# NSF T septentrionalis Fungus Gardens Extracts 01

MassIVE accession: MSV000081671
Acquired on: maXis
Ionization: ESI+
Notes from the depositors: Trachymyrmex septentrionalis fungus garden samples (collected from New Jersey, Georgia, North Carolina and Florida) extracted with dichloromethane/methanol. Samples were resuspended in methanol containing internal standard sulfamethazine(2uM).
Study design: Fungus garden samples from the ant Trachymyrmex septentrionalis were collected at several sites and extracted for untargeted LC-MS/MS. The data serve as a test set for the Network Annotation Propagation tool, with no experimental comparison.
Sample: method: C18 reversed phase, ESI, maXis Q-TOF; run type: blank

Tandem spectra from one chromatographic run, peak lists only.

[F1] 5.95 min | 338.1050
303.2257:40, 303.1747:27, 283.3152:100, 279.9543:63, 278.9476:82, 277.2038:49, 263.0142:61, 259.0916:76, 259.0562:68, 252.0090:40, 244.9911:77, 230.1029:62, 224.1215:60, 214.9529:62

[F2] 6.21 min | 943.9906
943.9919:100, 939.5532:10, 922.0082:14, 842.9868:13, 791.0439:11, 782.9429:13, 639.3569:10, 623.9536:13, 617.5529:10, 611.3476:9, 480.4841:11, 348.9836:15, 303.0547:10, 300.9954:9

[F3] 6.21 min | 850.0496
829.1943:7, 810.0018:8, 809.0623:9, 809.0139:15, 808.0063:100, 775.2776:7, 721.0375:7, 706.5432:10, 676.0003:8, 673.8834:9, 349.0134:6, 301.3343:7, 267.0308:6, 230.9364:10

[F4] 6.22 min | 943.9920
943.9924:100, 878.9099:10, 857.2641:11, 848.4414:13, 790.0084:17, 752.4837:10, 718.6273:12, 697.0255:10, 663.1782:13, 634.0258:10, 628.7224:11, 575.4891:11, 353.3082:11, 175.1154:10

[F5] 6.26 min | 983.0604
923.9878:8, 923.0228:33, 922.0026:100, 917.2780:6, 800.0803:5, 778.0675:5, 716.9797:5, 702.0912:6, 532.5554:10, 469.1208:8, 400.9316:7, 272.1591:6, 231.0688:7, 189.1259:8

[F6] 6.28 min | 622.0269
622.0332:100, 620.0964:10, 539.9985:11, 494.9815:9, 479.8864:11, 473.1120:9, 428.9795:13, 420.8609:11, 410.8211:9, 374.9975:11, 371.1682:11, 345.0581:12, 245.9451:9, 209.1194:15

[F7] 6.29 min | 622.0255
622.0250:100, 544.9973:13, 539.9993:22, 479.0049:13, 436.7290:12, 397.0233:13, 370.6931:12, 355.9433:13, 344.0481:13, 329.0829:16, 322.9951:13, 303.0406:12, 289.9605:13, 285.9544:13

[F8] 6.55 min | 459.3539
459.3604:100, 358.8784:8, 331.1210:11, 312.2674:3, 308.0650:10, 287.8506:7, 274.8640:9, 261.0901:8, 211.1519:10, 200.8443:7

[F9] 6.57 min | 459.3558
459.3526:100, 431.3223:14, 399.0050:14, 368.2505:11, 357.2519:8, 350.0421:15, 336.2176:12, 304.1394:12, 303.9514:17, 303.1063:8, 289.1281:10, 262.9886:13, 261.7990:16, 240.8911:15

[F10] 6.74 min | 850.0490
810.0337:7, 808.9944:18, 808.0015:100, 721.8091:8, 691.0079:7, 686.0695:9, 675.9908:6, 590.6006:7, 576.5048:7, 566.6859:6, 564.2493:11, 545.3583:7, 398.9867:6, 300.2735:7

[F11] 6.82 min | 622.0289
622.0334:100, 619.3873:11, 539.9933:14, 531.2015:8, 487.1825:8, 475.9760:9, 473.2190:8, 460.9684:10, 448.2217:9, 324.9259:13, 321.1601:10, 312.8826:10, 250.8816:9, 220.9192:8

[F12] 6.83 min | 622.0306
622.0275:100, 562.2653:17, 559.0704:14, 510.2301:14, 494.9767:14, 484.7207:15, 478.0008:15, 414.1625:15, 393.9694:17, 351.9577:19, 339.2116:17, 319.0009:16, 311.9499:17, 299.9204:22

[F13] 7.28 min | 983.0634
963.0874:18, 951.0256:16, 923.0174:42, 922.0056:100, 762.6350:14, 749.5663:14, 680.6895:15, 576.5057:14, 528.9474:17, 510.9858:15, 495.9200:16, 490.9312:15, 353.2503:17, 277.1761:14

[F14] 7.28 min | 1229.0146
1229.0037:100, 1172.9888:14, 1096.5800:15, 1026.8428:13, 939.1237:18, 802.8035:13, 674.8508:17, 643.5300:15, 575.2584:14, 563.4935:14, 563.4549:21, 510.9479:12, 508.7693:15, 342.0160:19

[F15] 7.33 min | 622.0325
622.0327:100, 618.6025:13, 605.2531:12, 604.3149:12, 496.0243:17, 488.8855:14, 476.0023:10, 449.1123:14, 448.7495:11, 424.7493:14, 406.9067:11, 403.9116:11, 401.0099:11, 393.9705:10

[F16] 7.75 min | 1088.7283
1038.4435:15, 859.3677:17, 855.4799:15, 731.8289:18, 668.6452:46, 667.6568:32, 666.6425:100, 608.2983:17, 549.5201:17, 498.2830:18, 335.1740:14, 299.2522:15, 232.0940:16, 193.1197:15

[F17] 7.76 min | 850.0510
848.4619:7, 839.4943:7, 809.0085:29, 807.9963:100, 703.5830:7, 670.9477:6, 640.2368:8, 573.4797:13, 518.8181:6, 489.0265:7, 475.3479:7, 256.1629:8, 252.1794:6, 229.1324:7

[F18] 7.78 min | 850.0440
815.3314:7, 809.0156:16, 808.1287:9, 808.0021:100, 756.5977:10, 734.3137:9, 717.4308:7, 576.4998:12, 575.4970:12, 571.2200:8, 548.7631:8, 464.7086:9, 464.2127:9, 357.9572:7

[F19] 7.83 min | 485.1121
485.1152:100, 302.0582:26, 301.0597:73, 299.0648:31, 286.0058:16, 284.0490:19, 283.0561:21, 281.0478:26, 263.0573:18, 247.0427:19, 227.0375:41, 226.0466:46, 225.0453:45, 223.0661:26

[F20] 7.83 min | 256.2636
256.2604:100, 254.0466:7

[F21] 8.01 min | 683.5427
666.6319:9, 648.4283:9, 628.1422:10, 569.3939:11, 465.9501:12, 404.3333:11, 355.0658:9, 354.2708:17, 353.2672:100, 342.9744:13, 298.2849:11, 283.1163:11, 282.2733:11, 258.1442:11

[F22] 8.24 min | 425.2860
425.2811:100, 385.2977:11, 375.1480:11, 368.2318:11, 339.2308:8, 301.1354:9, 266.9833:16, 251.1384:17, 249.0022:12

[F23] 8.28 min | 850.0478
809.0146:20, 808.0048:100, 807.7679:12, 685.0405:13, 612.5085:10, 575.4988:26, 573.4861:20, 502.3272:11, 470.2451:10, 468.8661:12, 454.1823:9, 283.0187:10, 263.2538:10, 253.3118:9

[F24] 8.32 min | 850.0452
846.4806:13, 809.0259:36, 808.0052:100, 764.5290:12, 675.9815:16, 569.4402:13, 541.4265:12, 518.2792:12, 516.7736:13, 447.8280:14, 431.3547:12, 405.8404:15, 247.1629:15, 233.1476:15

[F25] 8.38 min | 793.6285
718.1473:19, 651.5428:16, 556.1740:19, 527.1517:17, 500.3557:16, 408.3058:21, 362.3007:19, 317.9487:23, 267.1820:17, 266.1747:30, 250.1752:100, 236.1629:22, 213.0377:16, 192.1415:18

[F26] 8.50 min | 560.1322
560.1348:100, 431.3567:12, 358.0665:18, 357.0851:15, 347.9739:13, 302.0574:19, 301.0656:29, 286.0103:22, 269.9966:14, 269.0106:30, 228.0507:20, 225.0608:20, 209.1903:19, 185.0551:12

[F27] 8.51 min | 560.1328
560.1325:100, 358.0680:20, 357.0702:13, 304.0208:8, 302.0573:13, 301.0602:18, 300.0604:13, 299.0637:8, 229.0620:7, 228.0570:8, 227.0361:12, 225.0426:8, 224.0634:18, 223.0554:8

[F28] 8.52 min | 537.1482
373.0861:13, 357.0641:18, 356.0687:19, 355.0712:86, 303.0189:31, 301.0622:17, 299.0636:60, 287.0084:13, 286.0142:16, 285.0115:100, 268.9794:15, 266.9991:15, 225.0435:50, 223.0652:28

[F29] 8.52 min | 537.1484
357.0649:21, 356.0741:29, 355.0729:90, 303.0225:38, 300.0641:26, 299.0603:53, 286.0076:29, 285.0092:73, 281.0532:38, 268.9789:23, 267.0006:32, 225.0416:100, 224.0677:18, 223.0633:52

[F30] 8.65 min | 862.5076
806.5541:31, 805.5782:41, 804.5466:48, 746.4723:20, 745.4777:100, 623.4847:18, 622.4790:23, 621.4757:42, 614.2299:18, 599.5090:18, 515.9756:19, 438.6940:19, 317.2489:20, 311.1974:18

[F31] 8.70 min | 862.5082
806.5709:28, 805.5534:64, 804.5500:100, 747.5014:29, 746.4801:38, 745.4684:73, 622.4867:28, 621.4836:47, 604.5416:16, 600.5033:23, 599.5129:20, 312.2550:17, 283.1634:20, 229.1151:19

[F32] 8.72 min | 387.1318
385.2274:11, 384.3195:26, 301.0637:15, 300.0612:24, 299.0627:100, 287.1266:10, 283.0338:11, 281.0537:66, 267.0063:11, 265.0169:34, 225.0373:12, 213.9596:11, 192.9689:10, 190.9914:13

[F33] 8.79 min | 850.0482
847.6631:18, 809.0097:21, 807.9958:100, 755.9250:12, 667.6368:16, 666.6372:24, 648.6328:15, 631.6137:14, 590.4997:14, 575.5137:12, 502.3287:13, 478.3275:16, 318.3040:17, 275.9680:18

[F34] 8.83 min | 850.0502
809.0188:14, 808.0092:100, 790.7103:11, 752.5122:10, 667.6453:23, 666.6525:11, 648.6375:11, 623.5050:13, 602.5662:10, 575.5078:47, 423.1861:10, 297.1246:14, 282.2791:17, 235.1602:10

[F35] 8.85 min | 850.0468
847.6639:24, 807.9995:100, 793.4959:12, 667.6420:31, 666.6505:22, 576.5211:13, 515.1359:15, 499.2267:15, 405.3655:14, 300.2990:16, 293.9838:16, 282.2812:23, 271.9809:13, 241.1469:17

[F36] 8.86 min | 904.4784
901.5477:20, 805.5493:15, 761.4995:14, 603.5284:16, 602.3344:14, 539.2261:14, 530.4373:17, 315.2792:13, 306.0500:17, 305.9806:100, 281.0220:19, 232.1600:20, 205.1229:14, 196.8622:14

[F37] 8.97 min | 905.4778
905.4741:21, 903.7375:57, 842.3754:21, 804.3113:21, 599.5140:21, 575.5034:20, 521.2621:23, 519.2227:24, 355.2065:20, 315.0937:21, 305.9814:100, 299.0722:22, 241.1537:20, 184.0695:31

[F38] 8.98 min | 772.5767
770.5191:17, 739.4468:26, 730.0336:20, 630.4752:19, 499.3782:18, 479.1829:18, 457.3719:24, 360.2062:23, 353.3098:21, 278.2698:18, 240.2612:18, 215.1728:18, 195.0078:18, 184.0732:100

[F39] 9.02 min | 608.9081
607.2849:100, 606.6266:18, 605.5933:17, 603.5310:19, 591.3206:16, 588.4993:20, 547.2696:19, 502.3191:17, 467.3718:20, 410.9984:20, 341.1888:19, 337.1807:37, 330.2404:21, 281.8369:17

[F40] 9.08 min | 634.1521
634.1486:100, 362.0305:9, 360.0296:8, 359.0719:9, 358.0738:17, 357.0682:25, 356.0727:12, 355.0663:14, 301.0604:23, 285.0022:8, 269.9820:8, 226.0425:13, 225.0593:17, 223.0618:8

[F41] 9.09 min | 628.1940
373.0816:7, 360.0300:9, 359.0273:31, 357.0679:19, 356.0703:34, 355.0697:100, 341.0190:9, 300.0620:11, 299.0612:51, 285.0093:37, 281.0517:11, 266.9981:15, 225.0435:26, 223.0635:31

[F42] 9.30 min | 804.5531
804.5458:59, 746.4978:40, 745.4724:94, 690.5994:18, 623.5002:30, 622.4849:44, 621.4892:100, 601.5114:19, 600.4989:23, 599.5048:50, 414.2712:35, 413.2637:82, 413.2041:19, 278.1368:23

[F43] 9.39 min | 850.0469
847.6278:23, 846.6389:14, 809.0070:18, 808.0074:100, 776.1036:12, 721.5078:15, 690.5865:13, 666.6343:19, 576.5106:37, 575.4890:15, 519.3782:12, 496.4408:15, 281.1016:12, 240.2300:13

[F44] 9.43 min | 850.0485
847.6475:24, 846.6523:31, 809.0195:16, 807.9993:100, 782.5641:10, 775.5001:9, 690.6011:13, 576.5103:14, 575.5169:12, 430.0645:10, 282.2795:10, 255.2599:10, 243.9246:10, 237.0885:13

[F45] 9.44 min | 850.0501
847.6434:16, 846.6529:14, 808.9996:23, 808.0074:100, 695.4649:10, 691.5928:15, 690.6121:9, 666.6481:9, 632.5390:9, 575.5090:15, 369.2670:8, 309.7873:9, 298.0911:9, 277.9158:9

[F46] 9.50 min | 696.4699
694.6097:32, 693.6069:20, 693.1124:13, 599.5016:63, 598.4904:14, 597.4858:100, 595.7782:13, 578.5193:20, 577.5016:14, 575.5080:24, 439.3633:22, 435.3813:12, 263.1779:14, 254.8249:13

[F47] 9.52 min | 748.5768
748.5704:100, 746.5707:37, 745.5644:69, 635.4285:21, 608.5641:23, 607.5608:41, 606.5465:17, 605.5475:35, 604.5319:33, 603.5355:29, 575.5041:19, 563.5008:21, 195.0003:19, 184.0748:75

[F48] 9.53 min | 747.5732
747.5679:100, 745.5611:27, 635.4489:20, 633.4338:13, 608.5523:15, 607.5594:24, 605.5581:12, 604.5406:26, 603.5374:16, 577.5555:12, 575.5059:12, 355.3193:12, 198.0945:13, 184.0702:19

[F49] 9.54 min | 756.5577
752.7986:6, 721.9347:6, 615.5259:12, 611.9280:7, 589.5677:7, 575.5035:21, 554.2101:6, 350.2677:8, 269.2220:6, 262.1860:6, 231.2138:8, 214.9451:6, 184.1145:7, 184.0742:100

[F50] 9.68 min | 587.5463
587.5435:100, 585.4761:5, 551.1016:11, 546.1954:7, 512.8191:6, 450.4146:6, 448.2958:8, 422.1835:6, 389.1494:6, 369.3727:8, 337.1064:6, 333.8785:9, 275.1214:5, 245.0659:5

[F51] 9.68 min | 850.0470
847.6160:35, 846.6290:16, 807.9966:100, 679.6022:22, 678.6010:40, 575.5083:18, 430.0833:15, 371.0976:23, 360.0280:24, 356.0645:16, 355.0715:49, 299.0638:37, 225.0396:26, 223.0657:22

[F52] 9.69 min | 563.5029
561.4980:8, 559.4959:8, 518.5067:10, 458.4797:9, 327.3381:17, 311.3113:17, 310.3123:100, 309.3279:13, 299.3167:13, 283.2862:31, 282.2778:78, 281.2917:21, 195.0970:10, 189.1319:10

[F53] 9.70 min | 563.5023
560.5281:6, 415.3565:6, 346.2831:5, 328.3422:6, 327.3373:12, 311.3153:24, 310.3101:85, 309.3228:13, 299.3072:12, 283.2792:22, 283.0379:6, 282.2783:100, 281.2945:14, 217.1218:5

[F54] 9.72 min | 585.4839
583.3147:100, 568.5874:83, 454.1445:83, 435.0255:67, 346.3555:99, 341.1252:100, 327.2740:76, 302.1332:63, 301.2951:80, 228.0625:84, 210.1196:75, 207.0993:66, 204.0996:67, 175.0306:74

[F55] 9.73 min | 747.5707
747.5782:100, 745.5650:24, 745.4853:10, 729.1718:10, 678.6004:40, 607.5546:19, 603.5280:22, 438.3398:9, 437.3280:10, 285.0016:11, 265.2501:12, 242.0745:10, 226.0544:10, 195.0035:11

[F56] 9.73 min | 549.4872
455.4622:54, 409.8324:78, 313.1700:51, 299.0455:62, 298.3527:59, 296.2595:100, 282.2836:55, 221.1637:69, 219.1326:50, 199.0958:49, 193.0173:52, 191.9832:89, 187.1493:65, 176.1106:57

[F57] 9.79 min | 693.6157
693.6122:53, 598.4921:25, 597.5158:20, 597.4793:28, 577.5105:53, 576.5014:65, 575.5084:100, 405.3492:23, 341.3132:23, 315.2733:18, 297.1639:26, 258.0814:19, 250.2537:19, 227.1891:20

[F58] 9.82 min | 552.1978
550.6288:35, 360.0250:17, 359.0280:21, 356.0749:24, 355.0695:53, 300.0629:27, 299.0627:100, 286.0069:21, 285.0102:55, 281.0491:16, 266.9981:31, 239.0938:17, 225.0424:67, 223.0643:25

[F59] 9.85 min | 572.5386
572.5365:100, 570.5735:15, 570.4334:9, 509.4825:8, 435.4735:8, 365.3298:10, 329.1859:12, 309.1343:11, 292.0290:12, 265.2515:8, 239.1596:11, 239.1019:10, 227.2094:9, 176.0355:10

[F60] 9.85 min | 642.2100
373.0753:14, 371.1087:13, 360.0326:19, 359.0249:25, 357.0655:25, 356.0741:34, 355.0707:100, 299.0635:57, 286.0067:14, 285.0139:43, 281.0493:15, 267.0033:15, 237.0800:83, 223.0598:19

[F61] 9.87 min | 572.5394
572.5358:100, 570.6100:12, 570.5126:8, 485.5151:6, 453.4778:16, 452.4823:9, 439.3331:12, 435.4602:10, 411.3160:9, 397.3422:14, 327.9667:18, 309.0814:11, 306.0341:11, 298.0168:8

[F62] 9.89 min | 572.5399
572.5383:100, 570.5953:2, 570.4454:3, 569.5862:2, 560.4143:3, 468.3847:2, 375.3571:2, 333.3484:3, 317.2736:3, 312.3296:4, 287.0064:2, 282.2711:3, 229.9755:4, 225.0409:3

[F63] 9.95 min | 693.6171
682.6391:27, 677.6014:24, 630.9752:18, 599.5011:22, 581.1893:22, 577.5328:24, 576.5136:23, 575.4994:100, 406.3479:27, 359.2580:21, 353.2779:18, 315.2715:28, 269.1928:18, 229.1130:22

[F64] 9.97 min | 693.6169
693.6091:100, 691.5656:19, 691.4722:19, 690.5960:24, 576.4958:42, 575.5093:18, 439.2257:22, 437.3876:22, 405.3520:30, 349.2466:18, 315.2712:48, 284.2462:17, 264.2345:16, 177.1654:18

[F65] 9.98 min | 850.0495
847.6498:12, 809.0594:9, 808.0015:100, 626.4335:9, 611.4017:12, 528.7366:11, 429.0892:20, 416.0338:11, 415.0548:10, 360.0498:11, 356.0698:10, 351.2559:10, 223.0792:11, 203.1803:8

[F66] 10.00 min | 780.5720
723.6220:46, 722.6306:100, 360.0279:29, 359.0285:29, 357.0682:34, 356.0697:64, 355.0681:68, 343.0196:31, 341.0235:25, 301.0584:29, 299.0598:55, 283.0399:23, 223.0687:40, 184.0730:74

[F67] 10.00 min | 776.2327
722.6270:10, 429.0894:23, 373.0818:12, 371.1002:16, 360.0263:13, 359.0291:42, 357.0692:18, 356.0689:24, 355.0706:100, 341.0150:11, 299.0600:42, 285.0087:16, 281.0549:12, 223.0626:15

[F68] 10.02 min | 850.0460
847.6590:10, 808.9980:17, 807.9993:100, 756.5200:11, 722.6251:19, 466.2155:9, 418.1773:13, 359.0260:26, 358.0547:11, 355.0715:25, 344.9758:11, 299.0655:25, 287.0099:10, 275.0609:11

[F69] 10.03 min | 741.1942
415.0358:22, 360.0320:12, 359.0267:70, 355.0720:26, 344.9754:24, 341.0151:16, 301.0596:12, 300.0623:38, 299.0612:100, 285.0096:10, 282.0513:10, 281.0509:28, 239.0960:31, 225.0444:31

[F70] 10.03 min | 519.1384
363.9891:12, 345.9742:13, 344.9749:13, 307.1225:14, 302.0882:13, 301.0575:13, 299.0615:100, 284.0380:16, 283.0312:12, 282.0468:14, 281.0526:44, 267.0175:13, 225.0446:32, 223.0611:12

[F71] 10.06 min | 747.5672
747.5736:46, 745.7084:7, 745.5563:100, 635.4558:11, 634.4344:7, 633.4319:14, 437.3444:14, 417.0352:7, 324.3222:7, 302.0595:7, 301.0623:7, 203.1336:7, 184.0747:9, 177.1751:8

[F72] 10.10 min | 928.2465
430.0904:23, 429.0898:40, 415.0355:13, 373.0848:15, 371.0967:39, 361.0207:16, 357.0724:25, 356.0708:37, 355.0694:100, 299.0621:51, 297.0825:19, 281.0522:17, 225.0430:47, 223.0650:67

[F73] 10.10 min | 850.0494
847.6151:11, 846.6501:11, 809.0185:13, 808.0020:100, 722.5216:9, 615.5654:8, 533.5175:8, 496.1791:8, 461.9452:11, 426.3947:9, 359.0260:9, 355.0643:10, 339.2881:11, 225.1162:8

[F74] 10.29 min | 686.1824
429.0959:30, 371.1026:14, 360.0278:19, 359.0276:13, 357.0725:23, 356.0702:37, 355.0729:92, 301.0588:13, 300.0576:27, 299.0618:100, 281.0498:33, 262.2536:16, 225.0421:44, 223.0650:50

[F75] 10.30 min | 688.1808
685.4238:16, 576.5010:14, 575.4972:38, 360.0291:20, 358.0665:14, 357.0614:46, 356.0670:58, 355.0688:94, 301.0584:25, 299.0609:100, 285.0046:27, 281.0545:28, 225.0457:34, 223.0642:53

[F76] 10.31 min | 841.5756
791.5258:18, 682.6750:22, 661.4700:15, 586.4282:15, 496.3865:17, 473.8669:21, 349.2480:22, 328.1172:17, 261.1714:58, 229.1470:16, 227.0415:22, 219.2113:16, 215.1575:15, 203.1298:100

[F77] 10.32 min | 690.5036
589.5026:13, 575.5038:100, 437.3339:14, 357.0756:15, 356.0739:37, 337.2708:15, 302.0745:14, 301.0579:22, 287.0094:21, 269.9786:15, 269.1981:13, 240.2318:19, 227.0424:21, 223.0595:18

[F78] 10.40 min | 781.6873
779.5138:21, 778.5796:25, 492.4490:32, 491.4469:29, 474.4425:26, 473.4372:18, 415.2650:19, 301.0556:24, 297.0824:22, 264.2620:21, 237.2247:42, 223.0618:17, 219.2119:44, 184.0736:100

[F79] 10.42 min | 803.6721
803.6684:100, 801.6700:8, 801.5930:9, 778.0207:7, 661.4793:7, 660.5892:9, 636.4229:8, 511.3874:9, 410.3837:8, 398.3330:9, 371.2298:8, 327.1004:8, 288.9898:8, 200.0795:9

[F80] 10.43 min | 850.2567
808.0032:34, 445.1244:13, 429.0899:39, 373.0827:24, 359.0247:27, 357.0740:18, 356.0645:23, 355.0704:100, 341.0159:11, 299.0602:30, 297.0860:13, 285.0069:36, 281.0494:17, 225.0479:11

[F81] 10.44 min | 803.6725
803.6736:100, 801.6826:13, 747.6078:10, 677.4957:10, 535.3770:20, 508.3296:11, 496.1664:11, 488.3448:11, 477.0174:12, 350.2783:9, 341.2505:10, 269.1506:10, 237.2225:18, 203.1846:15

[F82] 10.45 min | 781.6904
509.4638:17, 492.4399:12, 491.4462:42, 473.4397:27, 361.0216:12, 356.0721:12, 299.0575:11, 285.0140:12, 255.2281:20, 238.2236:15, 237.2197:100, 220.2128:13, 219.2143:12, 184.0760:28

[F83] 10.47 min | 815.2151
418.9947:16, 415.0341:20, 360.0430:22, 356.0720:20, 355.0681:96, 341.0260:29, 300.0625:28, 299.0599:86, 295.1034:15, 285.0100:13, 281.0519:21, 240.0954:16, 239.0959:100, 225.0459:15

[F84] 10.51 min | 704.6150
704.6148:100, 702.5714:4, 647.6057:4, 606.5318:3, 589.5502:4, 429.3305:4, 421.4481:3, 379.2179:4, 377.3263:24, 355.0685:10, 299.0601:3, 249.9466:4, 227.1447:8, 184.0775:4

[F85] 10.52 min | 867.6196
826.2692:12, 732.5809:14, 702.5787:15, 679.5935:15, 593.2778:100, 592.2700:36, 555.0102:17, 470.3517:21, 287.1787:19, 261.1637:36, 247.1132:12, 233.1723:27, 211.1084:15, 203.1276:70

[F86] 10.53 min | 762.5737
759.5902:9, 706.6321:9, 705.6173:62, 704.6852:9, 704.6167:100, 532.1259:9, 425.2429:12, 373.0988:10, 359.0287:10, 356.0600:17, 355.0605:9, 316.9987:13, 225.0484:19, 184.0744:24

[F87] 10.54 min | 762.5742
760.6275:12, 759.6303:21, 705.6147:43, 704.6124:100, 372.0964:11, 371.1053:14, 359.0308:22, 357.0592:13, 355.0709:27, 341.0205:20, 300.0495:12, 299.0581:35, 223.0700:12, 184.0745:36

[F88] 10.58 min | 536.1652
415.0349:16, 360.0252:6, 359.0286:14, 344.9763:33, 341.0178:6, 326.9642:13, 301.0575:10, 300.0646:20, 299.0608:100, 283.0374:9, 282.0517:7, 281.0503:41, 239.0951:11, 225.0421:10

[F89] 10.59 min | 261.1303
261.1302:100, 221.1562:10, 205.1663:14, 200.1464:12, 189.1448:9, 183.0919:25

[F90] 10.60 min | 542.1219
542.1239:100, 418.0396:9, 348.9734:12, 346.9750:14, 329.9691:8, 303.0553:15, 302.0576:40, 301.0601:50, 300.0637:35, 299.0636:20, 285.0412:12, 284.0500:14, 283.0491:10, 282.0538:11

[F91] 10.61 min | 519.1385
499.9651:10, 498.4601:11, 344.9730:23, 343.0133:11, 326.9738:15, 324.9912:12, 300.0638:25, 299.0605:100, 286.0304:16, 283.0527:23, 282.0513:16, 281.0525:34, 266.9965:21, 225.0389:9
